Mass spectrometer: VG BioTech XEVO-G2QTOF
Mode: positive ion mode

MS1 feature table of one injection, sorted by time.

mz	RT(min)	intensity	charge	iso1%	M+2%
538.456	10.55	1.3e3	-	-	-
90.505	10.55	6.8e2	-	-	-
539.447	10.55	8.3e2	-	-	-
431.321	10.55	7.3e2	-	-	-
524.431	10.56	6.0e2	1	30	-
184.985	10.56	8.1e2	-	-	-
431.316	10.56	1.5e3	-	-	-
458.371	10.56	1.6e3	1	21	-
510.421	10.56	1.3e3	-	-	-
494.387	10.56	1.2e3	-	-	-
539.453	10.56	1.2e3	-	-	-
512.405	10.56	6.6e2	-	-	-
511.416	10.56	6.4e2	-	-	-
538.460	10.57	1.7e3	-	-	-
139.989	10.57	6.4e2	-	-	-
494.404	10.57	5.9e2	-	-	-
531.344	10.57	1.7e3	-	-	-
449.324	10.57	1.4e3	-	-	-
458.357	10.58	7.3e2	-	-	-
505.297	10.58	6.0e2	-	-	-
512.398	10.58	9.2e2	-	-	-
439.353	10.58	8.1e2	-	-	-
494.383	10.58	1.1e3	-	-	-
439.365	10.58	6.9e2	-	-	-
431.315	10.59	1.5e3	-	-	-
510.402	10.59	9.1e2	-	-	-
283.262	10.59	7.2e2	-	-	-
484.367	10.59	6.3e2	-	-	-
539.446	10.59	9.0e2	-	-	-
532.348	10.59	6.4e2	-	-	-
476.381	10.59	2.0e3	1	17	-
90.506	10.59	8.0e2	-	-	-
431.309	10.61	8.4e2	-	-	-
283.264	10.61	6.9e2	-	-	-
457.373	10.64	8.3e2	-	-	-
510.419	10.64	5.8e2	-	-	-
283.262	10.64	7.3e2	-	-	-
113.017	10.69	5.5e2	-	-	-
139.985	10.70	5.7e2	-	-	-
283.267	10.70	5.9e2	-	-	-
90.506	10.72	9.1e2	-	-	-
139.988	10.73	9.0e2	-	-	-
111.521	10.73	7.6e2	-	-	-
184.985	10.74	1.3e3	-	-	-
113.018	10.74	5.6e2	-	-	-
335.258	10.76	8.8e2	-	-	-
608.261	10.78	1.8e3	-	-	-
267.268	10.79	6.9e2	-	-	-
267.271	10.80	5.8e2	-	-	-
608.257	10.81	2.2e3	1	19	-
606.259	10.81	1.6e3	-	-	-
142.123	10.83	6.4e2	-	-	-
255.232	10.84	5.8e2	-	-	-
538.457	10.84	5.7e2	-	-	-
281.253	10.85	7.0e2	-	-	-
153.128	10.86	5.7e2	-	-	-
224.165	10.87	8.8e2	-	-	-
268.273	10.87	1.1e3	-	-	-
284.267	10.87	9.1e2	-	-	-
263.238	10.88	7.5e2	-	-	-
249.259	10.88	6.6e2	1	25	-
377.318	10.88	5.7e2	-	-	-
607.262	10.88	1.2e3	-	-	-
475.367	10.89	9.5e2	-	-	-
268.272	10.89	1.4e3	-	-	-
263.232	10.89	6.3e2	-	-	-
281.248	10.90	1.3e3	1	22	-
491.376	10.90	1.2e3	-	-	-
509.392	10.90	8.2e2	-	-	-
377.325	10.90	9.6e2	-	-	-
297.243	10.90	7.2e2	-	-	-
223.986	10.90	6.0e2	-	-	-
224.168	10.91	1.2e3	-	-	-
110.020	10.93	8.9e2	-	-	-
249.256	10.93	8.4e2	-	-	-
494.393	10.93	1.9e3	-	-	-
171.146	10.94	6.6e2	-	-	-
153.132	10.94	6.1e2	-	-	-
450.326	10.94	7.8e2	-	-	-
284.267	10.95	1.3e3	-	-	-
507.287	10.95	7.0e2	-	-	-
512.396	10.95	1.9e3	1	30	-
539.452	10.95	1.9e3	1	25	-
515.369	10.95	7.9e2	-	-	-
249.258	10.95	6.9e2	-	-	-
509.389	10.95	5.6e2	-	-	-
153.128	10.95	5.7e2	-	-	-
467.337	10.95	2.0e3	-	-	-
506.296	10.95	1.9e3	-	-	-
149.023	10.96	9.4e2	-	-	-
171.151	10.96	6.2e2	-	-	-
494.401	10.96	1.0e3	-	-	-
405.268	10.97	7.6e2	1	29	-
536.426	10.97	1.2e3	-	-	-
539.457	10.97	9.6e2	-	-	-
405.262	10.97	9.7e2	-	-	-
421.356	10.97	6.4e2	-	-	-
432.322	10.98	1.8e3	-	-	-
459.306	10.98	6.1e2	1	26	-
377.325	10.98	9.2e2	-	-	-
489.290	10.98	8.4e2	-	-	-
399.327	10.98	6.1e2	1	31	-
521.440	10.98	2.0e3	-	-	-
653.275	10.98	6.7e2	-	-	-
440.361	10.98	1.1e3	-	-	-
497.359	10.98	8.8e2	1	34	-
421.347	10.98	8.0e2	-	-	-
177.163	10.99	1.1e3	1	21	-
510.378	10.99	8.4e2	-	-	-
128.107	10.99	5.9e2	-	-	-
461.230	10.99	8.1e2	-	-	-
575.442	10.99	1.3e3	1	45	-
538.450	10.99	9.0e2	-	-	-
149.132	10.99	8.3e2	-	-	-
223.169	10.99	1.0e3	-	-	-
559.448	10.99	6.9e2	-	-	-
510.387	11.00	8.9e2	-	-	-
395.294	11.00	5.6e2	-	-	-
521.439	11.00	2.1e3	-	-	-
284.268	11.00	9.3e2	-	-	-
303.231	11.00	8.8e2	-	-	-
377.329	11.00	5.7e2	-	-	-
467.357	11.00	1.0e3	-	-	-
537.437	11.00	9.1e2	1	55	-
519.373	11.01	6.3e2	-	-	-
639.266	11.01	9.4e2	1	16	-
171.147	11.01	7.4e2	-	-	-
225.169	11.01	5.8e2	-	-	-
111.022	11.02	7.9e2	-	-	-
339.345	11.03	1.8e3	-	-	-
531.338	11.03	6.5e2	-	-	-
356.351	11.03	7.3e2	-	-	-
653.290	11.03	6.5e2	-	-	-
284.264	11.04	6.2e2	-	-	-
104.110	11.04	6.6e2	-	-	-
492.413	11.04	6.5e2	-	-	-
608.279	11.04	6.4e2	-	-	-
171.150	11.04	7.8e2	-	-	-
475.386	11.04	7.9e2	-	-	-
281.248	11.05	1.8e3	-	-	-
608.262	11.05	1.5e3	-	-	-
270.287	11.06	5.8e2	-	-	-
610.274	11.06	2.2e3	-	-	-
525.221	11.06	1.0e3	1	34	18
153.136	11.06	5.7e2	-	-	-
257.265	11.06	7.6e2	-	-	-
667.268	11.07	6.1e2	-	-	-
102.125	11.07	5.6e2	-	-	-
625.263	11.07	7.2e2	-	-	-
124.086	11.07	6.5e2	-	-	-
144.985	11.07	1.0e3	-	-	-
623.286	11.08	1.2e3	-	-	-
257.267	11.08	7.5e2	-	-	-
667.281	11.08	7.2e2	-	-	-
525.236	11.08	6.5e2	-	-	-
153.128	11.08	5.7e2	-	-	-
171.148	11.09	9.1e2	-	-	-
1240.515	11.09	8.6e2	-	-	-
1243.551	11.09	1.2e3	1	18	-
146.981	11.09	6.4e2	-	-	-
624.280	11.10	1.0e3	1	33	-
1243.581	11.10	5.6e2	-	-	-
283.267	11.10	1.2e3	-	-	-
1240.537	11.10	1.1e3	-	-	-
171.148	11.10	1.1e3	-	-	-
660.239	11.10	7.0e2	-	-	-
624.264	11.10	5.5e2	-	-	-
225.168	11.11	6.0e2	-	-	-
653.294	11.11	7.9e2	-	-	-
611.274	11.11	6.1e2	-	-	-
283.264	11.12	9.5e2	-	-	-
1241.512	11.12	1.4e3	-	-	-
611.290	11.12	5.7e2	-	-	-
240.160	11.12	6.5e2	-	-	-
282.219	11.13	9.3e2	-	-	-
338.338	11.13	6.5e2	-	-	-
608.262	11.13	9.5e2	-	-	-
659.235	11.13	1.0e3	-	-	-
525.217	11.13	6.4e2	1	37	-
282.223	11.13	8.6e2	-	-	-
144.982	11.14	1.5e3	-	-	-
338.343	11.14	7.7e2	-	-	-
85.076	11.14	1.5e3	-	-	-
659.224	11.14	6.8e2	-	-	-
475.379	11.15	1.2e3	1	40	-
525.227	11.15	1.1e3	1	30	17
531.343	11.15	8.1e2	1	45	44
338.339	11.15	6.1e2	-	-	-
505.289	11.15	1.1e3	-	-	-
431.314	11.15	8.0e2	-	-	-
657.250	11.16	5.6e2	-	-	-
641.263	11.17	1.1e3	-	-	-
531.346	11.17	7.3e2	-	-	-
1185.565	11.17	1.3e3	-	-	-
271.272	11.17	1.2e3	-	-	-
146.980	11.17	7.8e2	-	-	-
1186.516	11.17	6.0e2	-	-	-
625.267	11.18	1.5e3	1	28	-
608.269	11.18	7.4e2	-	-	-
624.272	11.18	8.3e2	-	-	-
642.264	11.18	6.7e2	1	41	-
1187.557	11.18	7.2e2	-	-	-
641.282	11.18	7.0e2	-	-	-
1186.536	11.19	1.9e3	-	-	-
1185.571	11.19	1.4e3	-	-	-
641.258	11.19	1.2e3	-	-	-
638.281	11.19	8.4e2	-	-	-
272.280	11.19	6.0e2	-	-	-
624.283	11.19	1.0e3	-	-	-
625.267	11.20	1.1e3	-	-	-
225.170	11.20	5.6e2	-	-	-
657.262	11.20	7.0e2	1	54	32
153.137	11.20	5.6e2	-	-	-
631.238	11.22	1.2e3	-	-	-
240.158	11.22	5.8e2	-	-	-
532.334	11.22	6.3e2	-	-	-
595.298	11.23	8.2e2	-	-	-
639.289	11.23	5.6e2	1	50	-
595.275	11.23	1.0e3	-	-	-
153.138	11.23	6.4e2	-	-	-
592.283	11.24	1.0e3	-	-	-
591.272	11.24	6.1e2	-	-	-
595.288	11.25	7.6e2	-	-	-
169.087	11.25	6.5e2	-	-	-
240.157	11.26	5.5e2	-	-	-
531.341	11.26	7.3e2	-	-	-
532.328	11.26	6.9e2	-	-	-
271.276	11.26	6.6e2	-	-	-
240.160	11.27	6.2e2	-	-	-
538.452	11.28	1.2e3	1	18	-
124.087	11.28	6.3e2	-	-	-
384.347	11.29	1.4e3	-	-	-
111.020	11.29	6.5e2	-	-	-
484.361	11.29	8.0e2	-	-	-
449.323	11.29	5.8e2	1	38	-
476.382	11.29	1.6e3	-	-	-
422.306	11.29	1.1e3	-	-	-
493.389	11.30	1.9e3	-	-	-
339.344	11.30	1.1e3	-	-	-
538.446	11.30	1.7e3	1	37	-
512.397	11.30	1.2e3	1	33	-
457.367	11.30	1.5e3	-	-	-
479.240	11.30	8.2e2	-	-	-
494.398	11.30	7.7e2	-	-	-
494.389	11.31	6.4e2	1	20	-
432.322	11.31	6.9e2	-	-	-
171.151	11.32	6.6e2	-	-	-
622.283	11.32	1.5e3	-	-	-
476.376	11.32	6.3e2	-	-	-
526.222	11.32	7.3e2	-	-	-
225.171	11.32	6.5e2	-	-	-
624.287	11.33	1.9e3	1	18	-
431.323	11.33	1.0e3	-	-	-
236.143	11.33	5.8e2	-	-	-
587.341	11.33	6.2e2	-	-	-
225.168	11.33	5.6e2	-	-	-
533.345	11.34	6.9e2	-	-	-
169.086	11.34	6.7e2	-	-	-
102.128	11.34	1.1e3	-	-	-
475.370	11.35	8.6e2	-	-	-
587.332	11.35	5.8e2	-	-	-
497.339	11.35	5.7e2	-	-	-
104.107	11.36	1.9e3	-	-	-
526.225	11.37	8.3e2	-	-	-
169.086	11.38	5.8e2	-	-	-
245.116	11.38	6.5e2	-	-	-
655.262	11.38	6.2e2	-	-	-
647.259	11.39	8.8e2	-	-	-
610.305	11.39	1.3e3	-	-	-
153.138	11.40	6.7e2	-	-	-
1213.572	11.40	1.6e3	1	96	30
651.279	11.40	9.6e2	-	-	-
1214.601	11.40	7.6e2	-	-	-
622.280	11.40	7.1e2	-	-	-
655.292	11.40	7.8e2	-	-	-
1214.558	11.40	5.9e2	1	81	-
655.277	11.41	1.5e3	-	-	-
338.343	11.41	1.2e3	-	-	-
1215.590	11.41	6.6e2	-	-	-
647.237	11.41	7.8e2	-	-	-
610.298	11.41	1.3e3	1	20	-
1251.532	11.41	6.0e2	1	95	41
245.114	11.41	5.6e2	-	-	-
637.304	11.42	6.4e2	-	-	-
338.334	11.45	5.8e2	-	-	-
245.116	11.46	6.2e2	-	-	-
143.126	11.46	5.8e2	-	-	-
526.228	11.46	8.5e2	-	-	-
338.339	11.47	7.6e2	-	-	-
128.107	11.47	1.6e3	-	-	-
606.295	11.47	6.1e2	-	-	-
282.297	11.47	8.3e2	-	-	-
430.241	11.48	7.4e2	-	-	-
153.139	11.48	5.7e2	-	-	-
392.287	11.49	1.3e3	-	-	-
279.159	11.49	6.9e2	-	-	-
149.023	11.50	1.6e3	-	-	-
282.299	11.50	6.8e2	-	-	-
167.036	11.50	6.3e2	-	-	-
146.979	11.50	6.3e2	-	-	-
143.126	11.50	5.7e2	-	-	-
289.140	11.50	5.7e2	-	-	-
897.589	11.51	8.2e2	-	-	-
512.305	11.51	6.1e2	-	-	-
245.113	11.51	7.3e2	-	-	-
897.575	11.51	6.9e2	-	-	-
338.341	11.52	6.4e2	-	-	-
941.601	11.52	5.7e2	-	-	-
721.485	11.53	1.1e3	-	-	-
809.537	11.54	1.3e3	1	52	23
245.118	11.54	5.6e2	-	-	-
678.468	11.54	9.1e2	-	-	-
722.489	11.54	6.2e2	-	-	-
765.513	11.55	1.3e3	-	-	-
809.522	11.55	7.9e2	-	-	-
854.568	11.55	6.3e2	-	-	-
721.487	11.55	1.6e3	-	-	-
677.448	11.55	9.0e2	-	-	-
678.458	11.56	7.0e2	-	-	-
722.505	11.56	6.0e2	1	28	-
853.565	11.56	1.2e3	-	-	-
656.525	11.56	7.2e2	-	-	-
612.508	11.56	6.7e2	-	-	-
124.086	11.56	8.0e2	-	-	-
700.557	11.57	6.5e2	-	-	-
766.512	11.57	7.0e2	-	-	-
809.538	11.57	1.2e3	-	-	-
130.158	11.57	5.7e2	-	-	-
633.434	11.57	1.6e3	1	40	20
722.491	11.58	6.6e2	-	-	-
677.460	11.58	1.7e3	-	-	-
545.382	11.58	1.1e3	1	46	-
897.594	11.58	6.3e2	-	-	-
612.508	11.58	5.9e2	-	-	-
589.408	11.59	1.4e3	1	44	22
721.477	11.59	1.1e3	-	-	-
589.423	11.59	8.9e2	-	-	-
501.355	11.59	1.3e3	-	-	-
413.303	11.60	5.9e2	-	-	-
633.429	11.60	1.4e3	-	-	-
457.329	11.60	8.1e2	-	-	-
568.480	11.61	5.6e2	1	44	-
413.302	11.61	6.6e2	-	-	-
153.138	11.61	6.7e2	-	-	-
413.297	11.62	6.7e2	-	-	-
236.144	11.62	5.9e2	-	-	-
677.464	11.64	1.1e3	-	-	-
809.544	11.64	6.3e2	-	-	-
289.141	11.65	7.3e2	-	-	-
85.076	11.65	1.5e3	-	-	-
765.520	11.66	6.3e2	1	35	-
153.139	11.67	8.0e2	-	-	-
135.080	11.68	6.4e2	-	-	-
349.179	11.70	5.7e2	-	-	-
419.318	11.70	6.4e2	-	-	-
526.228	11.71	8.2e2	-	-	-
419.310	11.72	6.8e2	-	-	-
457.271	11.73	7.3e2	-	-	-
335.198	11.73	6.2e2	1	23	-
102.128	11.74	1.0e3	-	-	-
525.215	11.76	1.2e3	-	-	-
289.139	11.76	5.8e2	-	-	-
245.115	11.77	8.3e2	-	-	-
349.183	11.78	5.5e2	-	-	-
124.086	11.79	6.4e2	-	-	-
153.138	11.82	7.3e2	-	-	-
339.344	11.87	1.0e3	-	-	-
525.212	11.87	8.1e2	-	-	-
245.119	11.88	7.1e2	-	-	-
525.233	11.88	1.0e3	-	-	-
525.224	11.91	1.4e3	-	-	-
245.115	11.92	9.2e2	-	-	-
85.076	11.94	1.4e3	1	6	-
338.342	11.94	1.2e3	-	-	-
837.567	11.96	7.2e2	-	-	-
793.541	11.97	6.6e2	-	-	-
171.149	11.97	6.0e2	-	-	-
153.137	11.97	7.1e2	-	-	-
525.223	11.97	1.3e3	-	-	-
144.982	11.97	8.8e2	-	-	-
245.119	11.98	7.0e2	-	-	-
705.493	11.98	6.7e2	-	-	-
881.591	11.98	5.8e2	1	49	-
749.514	11.99	8.8e2	-	-	-
338.342	11.99	6.4e2	-	-	-
661.464	12.00	6.4e2	-	-	-
153.139	12.00	6.7e2	-	-	-
124.086	12.00	7.2e2	-	-	-
749.520	12.01	7.7e2	-	-	-
837.580	12.01	7.3e2	-	-	-
793.548	12.01	7.6e2	1	29	-
617.440	12.01	5.7e2	-	-	-
338.341	12.01	6.4e2	1	26	-
793.536	12.01	6.1e2	-	-	-
749.511	12.02	6.1e2	-	-	-
171.149	12.03	5.7e2	-	-	-
245.114	12.04	7.8e2	-	-	-
793.545	12.05	6.3e2	-	-	-
749.516	12.05	5.7e2	-	-	-
525.227	12.06	1.5e3	1	24	-
